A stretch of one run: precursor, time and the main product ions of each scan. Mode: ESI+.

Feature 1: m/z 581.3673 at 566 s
+++, > 40 % | 581.363
++, 10–40 % | 309.182
+, ≤ 10 % | 310.190	294.246	312.324	214.131	135.006	183.103	537.174	357.834	221.115	529.100	379.979	361.068	313.161	326.838	469.244	501.700	496.277	295.252	311.194	423.269	235.078	312.988	391.482	468.881	562.201	230.109	295.758	541.086	156.070	494.208	211.113	348.169	579.863	272.150

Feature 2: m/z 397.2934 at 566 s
+++, > 40 % | 397.289
++, 10–40 % | 316.214	356.208	280.197
+, ≤ 10 % | 366.996	298.205	173.123	294.175	341.204	313.175	250.116	375.229	115.959	299.209	311.212	328.210	177.932	320.978	130.890	272.259	378.011	304.220	394.931	356.988	380.064	283.354	395.222	167.987	266.175	289.944	310.206	354.237	246.941	307.275	338.346	329.229

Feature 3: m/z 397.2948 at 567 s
+++, > 40 % | 397.291
++, 10–40 % | 395.331	356.209	328.211	357.211	262.184	329.972	264.852	350.240	316.225	114.956	367.995	383.268	104.106	329.226	284.189	314.998	333.095	377.999	382.279	374.229	355.225	341.204	254.145
+, ≤ 10 % | 161.927	296.967	326.165	310.160	164.041	280.191	298.204	375.057	310.206	375.010	395.295	337.212

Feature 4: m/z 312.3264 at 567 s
+++, > 40 % | 312.325
++, 10–40 % | 291.241	253.096	300.735	240.155	260.103	273.140	277.112	185.128	287.078	250.151	239.043
+, ≤ 10 % | 115.078	149.067	291.733	298.093	214.183	304.182	288.198	302.196	188.026	268.295	152.154	197.053	310.293	128.991	169.010	199.112	215.055	211.092	297.201	294.311	310.118	310.209	214.912	168.935

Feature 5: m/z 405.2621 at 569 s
+++, > 40 % | 405.260
++, 10–40 % | 229.995	379.991	365.011	289.985	384.200	269.939	213.182	358.991	339.218	137.130	383.151	293.132	325.953	172.009	222.155	123.119	357.943	332.184	229.189	200.110	338.907	367.148	247.933	267.082	169.062	369.347	395.204
+, ≤ 10 % | 270.983	298.207	359.327	396.170	401.149	364.871	288.158	383.124

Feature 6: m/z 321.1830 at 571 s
+++, > 40 % | 321.182
++, 10–40 % | 285.221	301.215	271.140	304.234	248.969	205.124	221.133	305.217	167.173	276.105	283.210	264.963	275.213	319.211	258.888	305.242	126.985	286.990	319.130	159.121	157.104	229.081	231.179	247.166	319.244	214.166	229.193	303.227	285.966	148.119	192.885
+, ≤ 10 % | 148.899	162.094	193.089	133.931

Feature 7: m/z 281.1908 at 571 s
+++, > 40 % | 281.189
++, 10–40 % | 238.133	253.163	171.115	223.108	211.111	225.130	257.120	212.117	101.002	182.122	199.112	108.095	131.089	271.171	216.930	178.079	197.140	225.164	259.016	173.094	149.130	193.100	210.142	215.855	155.082	241.919	195.111	207.121	210.108	257.865	119.984	107.967	139.116	149.028	244.972

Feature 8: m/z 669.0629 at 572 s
+++, > 40 % | 365.136	669.054	325.211
++, 10–40 % | 366.142	367.158	627.725	667.397	327.224	421.278	667.427	645.323	539.266	326.214	491.236	291.230	382.891	444.253	452.285	602.025	639.710	490.059	522.052	158.090	273.166	331.195	448.905	507.289	147.038	327.158	639.358	191.145	345.226	447.919	560.768	666.711	223.132

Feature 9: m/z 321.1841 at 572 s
+++, > 40 % | 321.182	303.231
++, 10–40 % | 291.234	187.947	210.959	319.191	227.175	273.031	279.235	167.116	275.233	155.062	159.117	167.080	199.149	233.150	289.125	121.109	261.237	139.111	143.085	145.022	164.150	189.125	251.187	278.062
+, ≤ 10 % | 203.182	265.215	105.068	153.037	203.136	304.234	179.104	277.094	157.103	274.229

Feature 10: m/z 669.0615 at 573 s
+++, > 40 % | 365.135
++, 10–40 % | 325.213	366.139	669.055	327.225	326.218
+, ≤ 10 % | 367.151	667.062	622.012	643.992	538.323	640.044	155.100	166.089	364.130	199.123	221.142	526.627	353.009	316.848	629.336	642.696	393.209	595.322	639.819	459.171	311.184	331.202	665.372	666.695	327.189	623.965	639.722	649.313	298.172	614.985

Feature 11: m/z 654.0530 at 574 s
+++, > 40 % | 654.047	365.134
++, 10–40 % | 625.035	624.696	243.151	625.367	133.088	629.636	623.015	616.170	618.706	155.094	346.203	617.166	327.856	652.360	221.132	312.325	516.237	177.110	328.188	611.982	630.355	497.922	647.052	171.026	332.169	210.111	403.248	630.924	641.284	651.692	379.300	626.707	330.242	353.712

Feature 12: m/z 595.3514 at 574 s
+++, > 40 % | 595.343
++, 10–40 % | 221.141	133.086	593.681	365.848	524.650	572.991	577.306	577.789	551.348	124.079	310.307	547.071	115.078	570.954	574.479	199.124	479.572	292.158	384.738	567.645	317.858	377.245	287.155	199.097	576.312	121.067	313.121	237.135	377.751	566.659	210.114	588.019	365.132	458.233

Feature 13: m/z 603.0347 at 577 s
+++, > 40 % | 580.670	581.003	600.644	133.086	581.330	599.972
++, 10–40 % | 166.091	311.204	600.307	366.134	600.974	254.142	210.116	601.325	251.075	291.229	451.228	581.667	339.181	585.990	307.171	600.468	303.112	163.074	552.012	319.162	407.205	335.289	258.275	301.812	587.001	282.778	333.713	361.874	193.117	556.665

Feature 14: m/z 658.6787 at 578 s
+++, > 40 % | 658.680	365.135
++, 10–40 % | 366.133	625.030	617.372	625.358	657.013	632.040	610.033	616.173	624.696	146.093	630.350	232.131	655.379	199.137	397.245	634.318	145.056	583.964	442.874	588.652	515.213	566.328	372.163	276.159	630.305	384.231	640.036	279.821	614.645	629.981	656.666	265.138	298.176	439.238

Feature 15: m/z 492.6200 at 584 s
+++, > 40 % | 401.161	420.187	421.181	365.149	437.193	403.164	468.567	309.166	419.179	465.204	383.156	426.184	406.170	489.706	490.799	373.698	406.211	393.655	467.895	474.513	131.076	345.116	461.199	463.943	464.269	247.204	214.049	484.563	226.956	460.336	233.062	445.038	490.948	468.233

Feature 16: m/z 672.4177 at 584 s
+++, > 40 % | 365.135	672.417	639.377	371.163
++, 10–40 % | 451.230	366.138	668.848	377.240	669.331	629.326	640.394	639.878	374.175	121.063	356.232	628.902	657.360	149.089	670.352	609.346	669.442	127.146	364.706	543.828	656.560	133.087	311.701	377.729	365.194	639.723	122.073	644.676	332.235	647.379	669.916	235.136

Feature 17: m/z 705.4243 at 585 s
+++, > 40 % | 705.421	365.134
++, 10–40 % | 408.892
+, ≤ 10 % | 407.896	366.139	702.935	702.692	406.886	701.938	703.887	569.896	124.079	602.020	102.066	642.883	702.414	107.967	309.190	133.089	693.417	378.944	683.912	687.022	669.322	681.353	361.181	121.064	175.032	203.117	495.209	557.582	668.840	692.909	173.115	341.131	703.407

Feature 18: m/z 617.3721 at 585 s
+++, > 40 % | 617.368
++, 10–40 % | 614.987	614.653	615.324
+, ≤ 10 % | 133.085	341.205	221.137	540.004	595.349	317.201	615.667	317.111	190.175	188.105	570.608	116.051	121.072	232.143	315.198	321.182	453.691	537.156	583.305	588.025	333.724	408.654	574.835	401.911	420.804	557.140	147.084	613.994	227.923	155.097	209.117	313.216

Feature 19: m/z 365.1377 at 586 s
+++, > 40 % | 365.135
++, 10–40 % | 322.972
+, ≤ 10 % | 325.216	323.194	324.974	327.232	323.976	362.972	303.259	234.916	133.082	301.000	107.087	345.249	145.030	229.967	349.275	350.329	331.267	147.117	333.003	97.993	202.949	351.299	187.980	325.972	187.148	331.999	169.924	244.094	341.241	213.159	255.187	272.873	326.214	149.021

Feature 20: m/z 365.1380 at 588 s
+++, > 40 % | 365.135
++, 10–40 % | 327.229	325.214	322.976
+, ≤ 10 % | 323.974	326.225	172.966	255.114	324.962	343.232	270.034	246.907	363.290	149.130	220.920	147.081	197.976	322.116	333.273	243.100	324.199	285.216	214.985	218.936	248.921	259.237	214.926	243.976	324.991	362.917	362.965	249.195	157.098	167.995	316.923	177.046

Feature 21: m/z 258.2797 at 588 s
+++, > 40 % | 258.277
++, 10–40 % | 256.299	232.998	203.184	163.157	204.119	223.052
+, ≤ 10 % | 174.051	249.097	125.095	205.187	115.050	128.081	101.952	240.269	168.935	169.025

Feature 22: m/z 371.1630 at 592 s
+++, > 40 % | 371.164
++, 10–40 % | 328.236	335.291	369.345	334.306	327.202	369.223	339.999	169.137	242.207	349.013	331.227	338.658	328.992	199.193	328.198	249.943	267.997	359.014	313.207	279.987	324.313	276.981	323.064	151.144	337.285

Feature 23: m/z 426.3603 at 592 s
+++, > 40 % | 426.355
++, 10–40 % | 365.151
+, ≤ 10 % | 273.047	367.277	365.061	139.079	384.169	107.085	355.080	387.180	357.928	423.896	371.168	419.163	342.017	411.039	133.103	113.122	277.087	156.147	191.910	149.074	301.190	371.113	383.168	401.165	272.998	405.161	424.027	336.248	386.474	419.176	424.307	95.087	355.268	144.101

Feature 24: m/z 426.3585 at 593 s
+++, > 40 % | 426.359
++, 10–40 % | 419.177	401.164	149.135
+, ≤ 10 % | 319.205	424.174	261.920	355.223	244.268	139.121	424.261	154.068	253.901	380.713	408.195	105.068	107.085	420.179	230.765	130.080	266.260	424.362	228.160	403.760	369.290	325.228	337.212	341.138	108.053	201.164	275.037	162.855	203.928	230.159	272.936	367.283

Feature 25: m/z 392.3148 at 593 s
+++, > 40 % | 392.312
++, 10–40 % | 390.297	374.094	211.883	335.056	349.001	351.000	346.277
+, ≤ 10 % | 341.006	330.941	340.418	184.068	351.168	305.207	370.224	338.658	163.028	354.934	335.180	339.009	283.206	234.846	385.230	325.219	158.960

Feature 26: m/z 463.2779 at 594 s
+++, > 40 % | 463.275
++, 10–40 % | 401.164	149.091
+, ≤ 10 % | 404.200	226.953	399.934	442.202	105.066	419.175	365.156	174.077	406.099	256.113	303.145	402.178	404.860	423.175	121.063	265.040	437.221	232.127	173.076	299.208	328.228	173.120	252.024	289.132	333.175	461.314	199.086	347.189	431.183	109.103	127.146	129.983	156.072

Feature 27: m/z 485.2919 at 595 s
+++, > 40 % | 485.289
+, ≤ 10 % | 401.167	419.168	432.230	424.193	383.159	155.072	210.111	352.931	270.908	440.515	341.046	482.816	482.289	483.232	254.148	121.065	460.152	203.185	411.741	474.769	449.276	134.016	354.342	480.571	140.903	438.237	443.130	460.387	276.809	241.885	437.183	205.010	224.964	437.242	465.294

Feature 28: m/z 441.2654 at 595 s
+++, > 40 % | 441.263
++, 10–40 % | 177.107	409.487	254.056	112.047	399.699	174.072	233.123	147.117	423.261	127.034	147.081	365.133	439.246	100.076	107.964
+, ≤ 10 % | 395.212	209.111	144.001	368.182	143.007	414.224	221.133	404.012	429.986	286.994	426.202	121.063	229.180	341.182	124.994	258.085	321.171	399.119	195.113	399.982

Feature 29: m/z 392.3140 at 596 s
+++, > 40 % | 392.315
++, 10–40 % | 348.009	349.179	390.268	375.963	267.079	348.998	329.993	339.013	377.250	289.054	225.036	248.918	350.188	245.233	325.212	317.862	333.016	348.083	179.043	213.148	311.947	282.243	123.079	355.947	252.030	360.036	91.051	264.237	240.152

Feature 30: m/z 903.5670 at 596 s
+++, > 40 % | 903.560
++, 10–40 % | 492.211	528.954	406.905	249.899	434.869
+, ≤ 10 % | 248.200	278.952	732.874	836.735	516.926	619.158	583.862	313.210	533.858	895.887	163.033	236.924	522.211	736.450	775.273	789.412	515.895	538.000	807.763	600.956	665.088	900.356	901.269	854.775	609.180	687.032	696.239	411.224	716.821	847.448

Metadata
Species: Actinomyces sp. XH001
Acquired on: maXis
Material: biofilm extract
Dataset: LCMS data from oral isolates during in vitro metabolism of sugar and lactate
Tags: oral bacteria
MassIVE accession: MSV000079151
